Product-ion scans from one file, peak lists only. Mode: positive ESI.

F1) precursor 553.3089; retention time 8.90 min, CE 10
++++ [above 60% of base peak]: 553.308. + [below 5%]: 148.381 / 148.402 / 148.435.

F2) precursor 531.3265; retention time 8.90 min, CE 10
++++ [above 60% of base peak]: 531.326. ++ [5-25%]: 522.321. + [below 5%]: 522.823.

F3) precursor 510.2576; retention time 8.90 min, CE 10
++++ [above 60% of base peak]: 510.258. ++ [5-25%]: 166.053 / 329.218. + [below 5%]: 178.229 / 242.186 / 276.101 / 277.085 / 295.096 / 481.159 / 494.130.

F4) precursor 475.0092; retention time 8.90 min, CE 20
++++ [above 60% of base peak]: 475.009. ++ [5-25%]: 446.252 / 446.503 / 470.507 / 470.755 / 471.005. + [below 5%]: 70.028 / 86.095 / 120.080 / 322.660 / 336.658 / 337.160 / 372.177 / 372.678 / 428.719 / 446.754 / 457.270 / 471.255.

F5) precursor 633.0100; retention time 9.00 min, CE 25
++++ [above 60% of base peak]: 633.010. ++ [5-25%]: 594.667 / 595.001 / 627.337 / 627.670. + [below 5%]: 120.078 / 129.100 / 175.117 / 526.637 / 526.971 / 527.306 / 575.659 / 575.995 / 595.335 / 613.360 / 613.860 / 627.006 / 628.003.

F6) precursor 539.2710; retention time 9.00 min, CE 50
++++ [above 60% of base peak]: 70.065 / 84.081 / 110.071 / 129.102. +++ [25-60%]: 86.097 / 267.109. ++ [5-25%]: 84.045 / 101.071 / 102.055 / 157.097 / 183.149 / 194.092 / 215.139 / 239.114 / 240.134 / 246.156 / 249.098 / 362.182.

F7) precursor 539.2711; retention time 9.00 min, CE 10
++++ [above 60% of base peak]: 539.271 / 539.521. + [below 5%]: 539.005 / 539.339.

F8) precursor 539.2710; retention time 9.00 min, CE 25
++++ [above 60% of base peak]: 539.271. +++ [25-60%]: 110.071 / 129.102 / 523.271 / 523.522. ++ [5-25%]: 84.081 / 86.096 / 240.134 / 246.156 / 267.109 / 332.663 / 397.191 / 425.743 / 430.734 / 439.740 / 440.242 / 523.772 / 524.023.

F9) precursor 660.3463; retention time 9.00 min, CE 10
++++ [above 60% of base peak]: 660.346.

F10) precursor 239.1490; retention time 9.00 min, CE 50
++++ [above 60% of base peak]: 56.965 / 89.060. +++ [25-60%]: 83.976 / 84.960 / 180.021. ++ [5-25%]: 55.054 / 55.934 / 67.054 / 70.958 / 72.937 / 90.948 / 101.986 / 117.057 / 119.997 / 152.026 / 192.979 / 206.084 / 213.074.

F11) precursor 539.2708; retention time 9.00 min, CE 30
++++ [above 60% of base peak]: 110.072 / 129.102. +++ [25-60%]: 84.081 / 86.097 / 267.109. ++ [5-25%]: 70.065 / 84.045 / 102.055 / 183.149 / 239.114 / 240.134 / 246.156 / 332.663 / 362.182 / 380.193 / 430.735 / 439.740 / 508.252.

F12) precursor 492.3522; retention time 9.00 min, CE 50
++++ [above 60% of base peak]: 492.352. ++ [5-25%]: 154.086. + [below 5%]: 55.054 / 72.081 / 82.065 / 84.044 / 110.096 / 153.102 / 155.089 / 171.113 / 172.097 / 193.095 / 196.144 / 197.129 / 232.084 / 266.184 / 365.288 / 376.221.

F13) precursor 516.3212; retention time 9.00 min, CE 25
++++ [above 60% of base peak]: 172.097. +++ [25-60%]: 154.086 / 215.139 / 422.263 / 507.316 / 516.323. ++ [5-25%]: 171.113 / 263.160 / 306.202 / 337.211 / 385.245 / 422.765 / 430.776 / 431.278 / 443.784 / 452.297 / 485.795 / 507.818.

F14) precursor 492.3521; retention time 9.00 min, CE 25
++++ [above 60% of base peak]: 492.352. + [below 5%]: 154.086 / 171.113 / 172.097 / 474.467.

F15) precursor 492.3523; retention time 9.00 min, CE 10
++++ [above 60% of base peak]: 492.352. + [below 5%]: 491.657 / 492.158.

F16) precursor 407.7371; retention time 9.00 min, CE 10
++++ [above 60% of base peak]: 407.737. ++ [5-25%]: 229.155 / 398.732 / 399.230. + [below 5%]: 70.065 / 86.097 / 333.676 / 342.190 / 390.219 / 399.728.

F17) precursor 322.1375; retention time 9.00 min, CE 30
++++ [above 60% of base peak]: 322.137. +++ [25-60%]: 219.110 / 247.105. ++ [5-25%]: 98.020 / 146.096 / 170.059 / 221.914 / 226.893 / 252.873 / 265.116 / 277.096. + [below 5%]: 84.959 / 192.080 / 208.882 / 233.069 / 237.908 / 251.080 / 251.888.

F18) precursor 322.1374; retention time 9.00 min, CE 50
++++ [above 60% of base peak]: 56.964 / 84.959 / 221.914 / 226.893. +++ [25-60%]: 70.064 / 84.043 / 102.969 / 146.096 / 163.027 / 170.059 / 180.887 / 208.883. ++ [5-25%]: 105.069 / 119.001 / 120.980 / 192.080 / 198.898 / 207.053.

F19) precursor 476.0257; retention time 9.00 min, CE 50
++++ [above 60% of base peak]: 84.960 / 327.995. ++ [5-25%]: 70.065 / 84.045 / 84.081 / 86.096 / 102.970 / 110.071 / 120.081 / 120.981 / 300.000 / 309.984 / 328.998 / 346.005 / 368.074 / 386.084 / 396.069 / 414.079.

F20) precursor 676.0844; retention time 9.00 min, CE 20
++++ [above 60% of base peak]: 464.721 / 507.266. +++ [25-60%]: 70.062 / 106.047 / 465.222 / 507.767 / 521.263 / 521.765. ++ [5-25%]: 231.095 / 416.194 / 456.208 / 508.269 / 512.257 / 512.755 / 554.272 / 554.606 / 671.832 / 672.081.

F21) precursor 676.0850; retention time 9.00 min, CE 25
++++ [above 60% of base peak]: 70.062 / 106.047 / 464.721 / 507.266. +++ [25-60%]: 231.095 / 416.194 / 456.208 / 465.222 / 507.767. ++ [5-25%]: 60.041 / 115.084 / 129.100 / 183.147 / 203.100 / 455.715 / 456.709 / 508.269 / 521.263.

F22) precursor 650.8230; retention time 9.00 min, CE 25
++++ [above 60% of base peak]: 70.062. +++ [25-60%]: 106.047 / 414.197 / 456.741. ++ [5-25%]: 60.042 / 86.093 / 102.052 / 129.099 / 183.147 / 217.080 / 396.677 / 400.199 / 405.192 / 405.684 / 406.186 / 414.698 / 457.243 / 470.738.

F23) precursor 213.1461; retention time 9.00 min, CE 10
++++ [above 60% of base peak]: 213.146. ++ [5-25%]: 83.022 / 85.028 / 125.986 / 143.997 / 149.940 / 172.956 / 172.977 / 173.001 / 195.123. + [below 5%]: 84.960 / 131.930 / 147.990 / 148.943 / 154.990 / 167.013 / 190.988 / 191.059.

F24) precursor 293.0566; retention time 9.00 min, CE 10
++++ [above 60% of base peak]: 293.056. + [below 5%]: 203.048 / 204.009 / 228.913 / 229.001 / 229.995 / 233.982 / 246.924 / 247.074 / 248.005 / 248.035 / 251.975 / 252.017 / 252.055 / 252.972 / 269.870 / 271.073 / 275.201.

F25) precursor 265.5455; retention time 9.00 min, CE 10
++++ [above 60% of base peak]: 254.037. +++ [25-60%]: 263.043. ++ [5-25%]: 135.003 / 205.002 / 214.059 / 223.012 / 223.064 / 245.032 / 255.036 / 264.042. + [below 5%]: 103.039 / 158.996 / 219.018 / 236.965 / 242.033.

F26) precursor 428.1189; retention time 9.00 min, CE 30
++++ [above 60% of base peak]: 177.055. ++ [5-25%]: 81.070 / 145.028 / 178.058. + [below 5%]: 184.073 / 269.991 / 369.352.

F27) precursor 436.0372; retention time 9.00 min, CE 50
++++ [above 60% of base peak]: 84.960 / 264.033 / 310.101 / 333.090 / 356.080. +++ [25-60%]: 102.970 / 125.936 / 289.040 / 327.995. ++ [5-25%]: 70.065 / 78.959 / 120.981 / 161.012 / 179.985 / 226.032 / 290.048 / 309.985 / 312.116.

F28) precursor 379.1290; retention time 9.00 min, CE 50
++++ [above 60% of base peak]: 158.011. +++ [25-60%]: 140.001 / 199.038 / 215.033 / 263.091. ++ [5-25%]: 56.963 / 116.001 / 134.011 / 150.006 / 160.027 / 176.022 / 201.090 / 229.085 / 245.080 / 253.085 / 266.117 / 271.096 / 312.122.

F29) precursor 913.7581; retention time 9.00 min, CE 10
++++ [above 60% of base peak]: 913.758. ++ [5-25%]: 148.360 / 148.382. + [below 5%]: 148.395 / 178.223.

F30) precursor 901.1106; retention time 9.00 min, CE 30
++++ [above 60% of base peak]: 70.061 / 129.098 / 203.099 / 231.094. +++ [25-60%]: 84.077 / 187.068 / 258.105 / 313.184. ++ [5-25%]: 74.056 / 84.040 / 101.067 / 185.088 / 217.079 / 230.110 / 240.131 / 456.207 / 464.720 / 831.391.

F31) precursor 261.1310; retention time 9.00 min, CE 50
++++ [above 60% of base peak]: 84.960. +++ [25-60%]: 56.965 / 84.081 / 86.096 / 111.892 / 120.081 / 129.902. ++ [5-25%]: 55.934 / 93.057 / 102.970 / 106.065 / 130.086 / 147.913 / 165.924 / 175.908 / 261.131.

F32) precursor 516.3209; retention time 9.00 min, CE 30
++++ [above 60% of base peak]: 154.086 / 172.097 / 215.139. ++ [5-25%]: 171.113 / 173.100 / 197.128 / 263.160 / 306.203 / 337.210 / 354.718 / 385.245 / 413.259 / 421.771 / 422.263 / 422.766 / 430.776 / 507.317 / 507.819.

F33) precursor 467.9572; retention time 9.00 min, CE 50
++++ [above 60% of base peak]: 154.086. +++ [25-60%]: 172.097. ++ [5-25%]: 70.065 / 118.086 / 153.102 / 155.089 / 171.113 / 196.144 / 197.128. + [below 5%]: 110.060 / 110.096 / 184.121 / 214.155 / 375.062 / 393.067.

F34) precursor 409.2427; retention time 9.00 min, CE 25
++++ [above 60% of base peak]: 173.128. ++ [5-25%]: 60.044 / 72.081 / 86.096 / 87.055 / 129.102 / 174.132 / 201.124 / 273.156 / 308.808 / 318.793 / 336.803 / 368.229 / 386.240. + [below 5%]: 84.081 / 313.815 / 326.818 / 363.790.

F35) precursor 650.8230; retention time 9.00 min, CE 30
++++ [above 60% of base peak]: 70.062. +++ [25-60%]: 106.047. ++ [5-25%]: 60.041 / 84.042 / 84.078 / 86.094 / 101.068 / 102.052 / 115.084 / 129.100 / 183.147 / 185.090 / 213.085 / 217.080 / 313.185 / 405.684 / 414.197 / 456.742.

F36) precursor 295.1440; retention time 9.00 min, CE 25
++++ [above 60% of base peak]: 120.081. + [below 5%]: 121.084.

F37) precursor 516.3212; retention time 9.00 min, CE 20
++++ [above 60% of base peak]: 516.321. +++ [25-60%]: 172.097 / 507.316. ++ [5-25%]: 154.086 / 215.139 / 306.203 / 422.263 / 430.777 / 431.277 / 485.796 / 507.818. + [below 5%]: 173.100 / 422.766 / 443.785 / 452.296 / 452.798 / 486.297 / 508.318.

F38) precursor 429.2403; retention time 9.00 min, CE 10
++++ [above 60% of base peak]: 429.239. ++ [5-25%]: 428.389 / 429.372. + [below 5%]: 429.090.

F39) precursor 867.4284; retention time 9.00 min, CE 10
++++ [above 60% of base peak]: 867.427. + [below 5%]: 862.087.

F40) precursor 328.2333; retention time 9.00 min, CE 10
++++ [above 60% of base peak]: 283.175 / 328.233. ++ [5-25%]: 89.059 / 133.086 / 152.070 / 245.925 / 264.873 / 265.128 / 282.883 / 287.887 / 305.898 / 305.934 / 311.134. + [below 5%]: 80.948 / 177.112 / 284.178 / 304.932 / 305.858.

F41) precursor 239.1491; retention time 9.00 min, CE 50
++++ [above 60% of base peak]: 56.964 / 89.059. +++ [25-60%]: 84.959. ++ [5-25%]: 55.934 / 67.053 / 70.957 / 72.937 / 90.947 / 91.054 / 102.970 / 174.984 / 192.911 / 198.001 / 210.921. + [below 5%]: 55.054 / 70.064 / 81.069 / 146.996.

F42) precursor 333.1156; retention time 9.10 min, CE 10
++++ [above 60% of base peak]: 333.115.

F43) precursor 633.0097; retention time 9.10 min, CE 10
++++ [above 60% of base peak]: 633.009 / 633.343.

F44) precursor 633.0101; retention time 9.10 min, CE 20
++++ [above 60% of base peak]: 633.009. + [below 5%]: 594.666 / 595.001 / 627.007 / 627.336 / 627.669 / 628.004.

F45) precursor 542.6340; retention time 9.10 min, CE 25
++++ [above 60% of base peak]: 542.634. +++ [25-60%]: 86.094 / 177.101 / 435.234 / 536.958 / 537.291. ++ [5-25%]: 129.100 / 205.096 / 314.663 / 357.207 / 371.205 / 379.718 / 435.736 / 491.777 / 498.935 / 499.267 / 530.305 / 537.626.

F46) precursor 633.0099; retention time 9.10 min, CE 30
++++ [above 60% of base peak]: 633.010. +++ [25-60%]: 129.100 / 627.336. ++ [5-25%]: 84.078 / 120.078 / 175.117 / 526.637 / 526.971 / 575.660 / 575.994 / 594.667 / 595.001 / 595.336 / 613.360 / 613.861 / 627.006 / 627.670 / 628.003.

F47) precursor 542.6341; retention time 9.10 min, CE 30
++++ [above 60% of base peak]: 86.094 / 177.100. +++ [25-60%]: 101.069 / 120.079 / 129.100 / 314.663 / 435.234. ++ [5-25%]: 84.042 / 205.096 / 265.146 / 279.144 / 315.164 / 357.207 / 371.204 / 379.718 / 435.736 / 530.304 / 536.959.

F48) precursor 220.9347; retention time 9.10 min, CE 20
++++ [above 60% of base peak]: 90.976. +++ [25-60%]: 198.001. ++ [5-25%]: 84.959 / 89.059 / 114.971 / 116.001 / 134.012 / 137.987 / 157.017 / 162.007 / 166.987 / 174.985 / 175.028 / 175.086 / 193.003 / 201.059. + [below 5%]: 97.991 / 165.055.

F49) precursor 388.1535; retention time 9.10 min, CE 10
++++ [above 60% of base peak]: 388.153.

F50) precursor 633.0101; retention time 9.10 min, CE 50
++++ [above 60% of base peak]: 84.078 / 120.078 / 129.100. +++ [25-60%]: 86.094 / 110.069 / 225.096. ++ [5-25%]: 70.063 / 84.042 / 101.068 / 112.085 / 121.082 / 157.131 / 175.117 / 181.106 / 197.101 / 208.070 / 209.101 / 296.134.

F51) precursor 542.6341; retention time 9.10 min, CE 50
++++ [above 60% of base peak]: 86.094 / 120.079. +++ [25-60%]: 84.042 / 84.079 / 110.069 / 129.100 / 177.100 / 225.097. ++ [5-25%]: 70.063 / 87.053 / 101.069 / 112.085 / 121.082 / 197.127 / 209.102 / 242.148 / 265.146 / 296.134.

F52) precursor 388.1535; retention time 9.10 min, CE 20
++++ [above 60% of base peak]: 388.154. ++ [5-25%]: 176.081.

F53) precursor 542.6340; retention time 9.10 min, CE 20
++++ [above 60% of base peak]: 542.634. ++ [5-25%]: 435.234 / 536.958 / 537.292. + [below 5%]: 86.094 / 177.100 / 205.096 / 314.663 / 357.207 / 371.205 / 435.736 / 443.248 / 491.777 / 492.278 / 498.935 / 499.269 / 536.630 / 537.626.

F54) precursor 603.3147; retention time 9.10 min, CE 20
++++ [above 60% of base peak]: 597.311 / 597.645 / 603.315. +++ [25-60%]: 597.979. ++ [5-25%]: 101.071 / 148.060 / 215.139 / 243.134 / 276.119 / 548.294 / 548.628 / 554.297 / 591.637 / 591.971 / 592.305 / 598.313. + [below 5%]: 258.108 / 554.631.

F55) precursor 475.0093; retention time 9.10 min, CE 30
++++ [above 60% of base peak]: 86.095 / 120.079 / 129.101 / 457.270 / 475.009. +++ [25-60%]: 70.027 / 145.059 / 173.054 / 175.117 / 177.101 / 322.660 / 336.658 / 446.252 / 446.503 / 454.929 / 457.771 / 470.755 / 471.005.

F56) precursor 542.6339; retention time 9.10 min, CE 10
++++ [above 60% of base peak]: 542.633 / 542.968.

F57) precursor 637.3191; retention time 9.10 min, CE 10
++++ [above 60% of base peak]: 637.319. + [below 5%]: 393.250.

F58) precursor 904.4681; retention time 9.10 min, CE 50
++++ [above 60% of base peak]: 84.045 / 110.072. +++ [25-60%]: 86.097 / 101.071 / 215.139. ++ [5-25%]: 70.066 / 83.061 / 84.081 / 102.055 / 112.087 / 129.066 / 197.129 / 225.124 / 239.114 / 241.082 / 258.109 / 267.109 / 268.141.

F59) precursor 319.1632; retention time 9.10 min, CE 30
++++ [above 60% of base peak]: 129.102. +++ [25-60%]: 72.081 / 88.039. ++ [5-25%]: 84.045 / 84.081 / 102.055 / 118.086 / 120.081 / 181.061 / 199.072 / 202.121 / 217.082 / 229.155 / 246.181 / 276.171 / 311.103. + [below 5%]: 130.106 / 147.113.

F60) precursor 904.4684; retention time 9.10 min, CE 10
++++ [above 60% of base peak]: 904.468.

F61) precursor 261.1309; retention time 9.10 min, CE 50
++++ [above 60% of base peak]: 84.959. +++ [25-60%]: 56.964 / 111.891 / 129.902 / 147.913 / 165.923. ++ [5-25%]: 55.934 / 91.053 / 93.057 / 102.970 / 106.064 / 120.080 / 143.881 / 175.908 / 179.902 / 183.934 / 193.918 / 261.131.

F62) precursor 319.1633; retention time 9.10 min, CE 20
++++ [above 60% of base peak]: 129.102 / 217.082. +++ [25-60%]: 72.081 / 88.039 / 181.061 / 245.077 / 246.181 / 276.171. ++ [5-25%]: 84.045 / 84.081 / 102.055 / 118.086 / 120.081 / 199.072 / 202.121 / 218.086 / 280.147 / 311.103.

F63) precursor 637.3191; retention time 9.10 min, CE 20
++++ [above 60% of base peak]: 637.319. +++ [25-60%]: 129.102. ++ [5-25%]: 245.077 / 246.181 / 276.171 / 392.145 / 393.250. + [below 5%]: 84.081 / 120.081 / 277.174 / 394.253 / 520.240 / 522.292 / 538.251 / 619.309 / 620.291.

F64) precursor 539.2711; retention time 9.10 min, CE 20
++++ [above 60% of base peak]: 539.271. ++ [5-25%]: 523.271 / 523.521. + [below 5%]: 110.071 / 129.102 / 267.109 / 332.663 / 397.191 / 439.740 / 521.510 / 521.763 / 523.772 / 524.022 / 535.018.

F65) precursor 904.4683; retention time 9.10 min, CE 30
++++ [above 60% of base peak]: 101.071 / 110.072 / 215.139 / 258.109 / 267.109. +++ [25-60%]: 84.045 / 86.097 / 225.124 / 242.150 / 259.093 / 276.119 / 353.182 / 371.193 / 380.193 / 645.850 / 655.304 / 710.371 / 904.469.

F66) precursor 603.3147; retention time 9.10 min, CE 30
++++ [above 60% of base peak]: 84.045 / 86.097 / 101.071 / 197.129 / 215.139. +++ [25-60%]: 102.055 / 148.061 / 225.124 / 258.109 / 259.093 / 353.182. ++ [5-25%]: 110.072 / 129.066 / 130.050 / 241.082 / 242.150 / 243.134 / 276.119.

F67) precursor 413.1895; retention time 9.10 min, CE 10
++++ [above 60% of base peak]: 413.190. ++ [5-25%]: 413.265. + [below 5%]: 412.766.

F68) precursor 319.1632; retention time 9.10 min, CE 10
++++ [above 60% of base peak]: 319.163. +++ [25-60%]: 217.082 / 245.077. ++ [5-25%]: 72.081 / 118.086 / 129.102 / 246.181 / 276.171 / 310.158. + [below 5%]: 88.039 / 181.061 / 199.071 / 218.086 / 246.081 / 280.147 / 289.153 / 301.153 / 302.146.

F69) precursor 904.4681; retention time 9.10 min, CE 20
++++ [above 60% of base peak]: 904.468. + [below 5%]: 258.108 / 276.119 / 353.182 / 389.203 / 518.245 / 645.849 / 654.854 / 655.304 / 710.370 / 710.871 / 766.912 / 767.414 / 830.942 / 831.443 / 895.463 / 895.962 / 896.460.

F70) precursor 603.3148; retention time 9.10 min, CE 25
++++ [above 60% of base peak]: 101.071 / 148.061 / 215.139. +++ [25-60%]: 84.045 / 86.097 / 102.055 / 197.129 / 225.124 / 258.109 / 259.093 / 276.119 / 353.182 / 591.636 / 591.970 / 597.311 / 597.645. ++ [5-25%]: 243.134 / 597.979.

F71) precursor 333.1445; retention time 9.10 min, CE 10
++++ [above 60% of base peak]: 333.144. ++ [5-25%]: 188.070. + [below 5%]: 132.080 / 135.002 / 202.070 / 244.929 / 247.929 / 264.961 / 270.944 / 287.138 / 291.926 / 292.926 / 309.873 / 309.898 / 309.929 / 310.936 / 315.054 / 315.133.

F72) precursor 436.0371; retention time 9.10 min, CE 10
++++ [above 60% of base peak]: 436.037. ++ [5-25%]: 396.069 / 414.079. + [below 5%]: 317.195.

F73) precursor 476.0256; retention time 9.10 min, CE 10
++++ [above 60% of base peak]: 396.069 / 476.025. +++ [25-60%]: 414.079. ++ [5-25%]: 397.072 / 415.082 / 436.037.

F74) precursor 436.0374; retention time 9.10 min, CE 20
++++ [above 60% of base peak]: 436.037. ++ [5-25%]: 333.091 / 356.080 / 372.075 / 396.069 / 414.079. + [below 5%]: 163.133 / 288.006 / 310.101 / 312.116 / 316.105 / 334.094 / 357.084 / 373.078.

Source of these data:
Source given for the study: Homo sapiens
Title: Recurrent unidentified spectra of human plasma (consensus spectra)
